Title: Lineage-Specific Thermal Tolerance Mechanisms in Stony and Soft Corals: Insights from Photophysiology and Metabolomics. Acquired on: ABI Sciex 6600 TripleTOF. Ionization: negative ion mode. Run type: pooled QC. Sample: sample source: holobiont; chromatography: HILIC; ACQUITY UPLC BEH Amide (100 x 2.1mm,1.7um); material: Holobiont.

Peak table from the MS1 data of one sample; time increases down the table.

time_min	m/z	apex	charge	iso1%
2.00	215.056	1.2e6	-	-
2.00	677.370	1.1e6	-	-
2.00	754.584	1.0e6	-	-
2.01	664.428	8.4e6	1	36
2.01	830.564	7.2e6	1	54
2.01	349.202	5.6e6	-	-
2.01	437.375	5.5e6	1	40
2.01	464.386	5.3e6	1	35
2.01	436.355	4.6e6	-	-
2.01	102.028	4.5e6	-	-
2.01	275.077	3.7e6	-	-
2.01	273.073	3.0e6	-	-
2.01	186.031	2.1e6	-	-
2.01	263.114	2.1e6	-	-
2.01	596.394	1.8e6	-	-
2.01	620.232	1.8e6	-	-
2.01	153.067	1.7e6	-	-
2.01	740.569	1.7e6	-	-
2.01	623.413	1.3e6	-	-
2.01	399.105	1.3e6	-	-
2.01	297.244	1.2e6	-	-
2.01	377.247	1.2e6	-	-
2.01	138.971	1.1e6	-	-
2.01	209.119	1.1e6	-	-
2.01	183.049	8.7e5	-	-
2.02	306.120	1.3e7	1	12
2.02	239.071	1.2e7	-	-
2.02	431.167	1.2e7	1	18
2.02	135.031	6.2e6	-	-
2.02	85.030	5.7e6	-	-
2.02	95.014	4.9e6	-	-
2.02	114.028	2.8e6	-	-
2.02	450.370	2.4e6	-	-
2.02	321.171	1.8e6	-	-
2.02	816.548	1.8e6	-	-
2.02	161.036	1.5e6	-	-
2.02	636.225	1.4e6	-	-
2.02	636.397	1.2e6	-	-
2.02	157.015	9.6e5	-	-
2.02	649.237	9.2e5	-	-
2.04	73.029	1.3e7	-	-
2.04	256.086	1.0e7	-	-
2.04	582.378	8.8e6	1	32
2.04	609.397	5.4e6	-	-
2.04	392.147	3.1e6	-	-
2.04	309.058	2.1e6	-	-
2.04	197.013	1.9e6	-	-
2.04	84.009	1.8e6	-	-
2.04	688.258	1.8e6	-	-
2.04	762.530	1.6e6	-	-
2.04	458.277	1.6e6	-	-
2.04	471.075	1.4e6	-	-
2.04	272.078	1.4e6	-	-
2.04	313.104	1.3e6	-	-
2.04	233.067	1.3e6	-	-
2.04	246.062	1.0e6	-	-
2.04	171.030	9.2e5	-	-
2.05	195.103	6.2e6	-	-
2.05	333.207	5.3e6	1	20
2.05	202.072	4.5e6	-	-
2.05	132.045	4.5e6	-	-
2.05	315.197	4.1e6	1	24
2.05	423.359	2.6e6	-	-
2.05	367.213	2.4e6	-	-
2.05	233.118	2.1e6	-	-
2.05	589.408	2.1e6	-	-
2.05	288.109	2.1e6	-	-
2.05	642.390	1.9e6	-	-
2.05	570.402	1.6e6	-	-
2.05	297.171	1.2e6	-	-
2.05	268.086	1.2e6	-	-
2.05	216.981	1.2e6	-	-
2.05	279.160	1.1e6	-	-
2.05	531.183	8.6e5	-	-
2.06	478.331	7.5e6	1	25
2.06	135.045	4.6e6	-	-
2.06	231.087	3.9e6	-	-
2.06	177.041	2.4e6	-	-
2.06	538.212	2.0e6	-	-
2.06	544.386	2.0e6	-	-
2.06	169.087	1.8e6	-	-
2.06	200.068	1.4e6	-	-
2.06	656.232	1.4e6	-	-
2.06	295.228	1.3e6	-	-
2.06	245.067	1.2e6	-	-
2.06	342.612	1.2e6	-	-
2.06	929.527	1.1e6	-	-
2.06	355.191	1.1e6	-	-
2.06	522.274	1.0e6	-	-
2.06	341.063	8.3e5	-	-
2.06	206.046	7.0e5	-	-
2.07	712.537	1.1e7	1	53
2.07	200.986	7.8e6	-	-
2.07	409.344	5.3e6	1	30
2.07	271.228	3.0e6	-	-
2.07	240.088	2.1e6	-	-
2.07	100.999	1.6e6	-	-
2.07	681.263	1.6e6	-	-
2.07	642.216	1.4e6	-	-
2.07	213.113	1.3e6	-	-
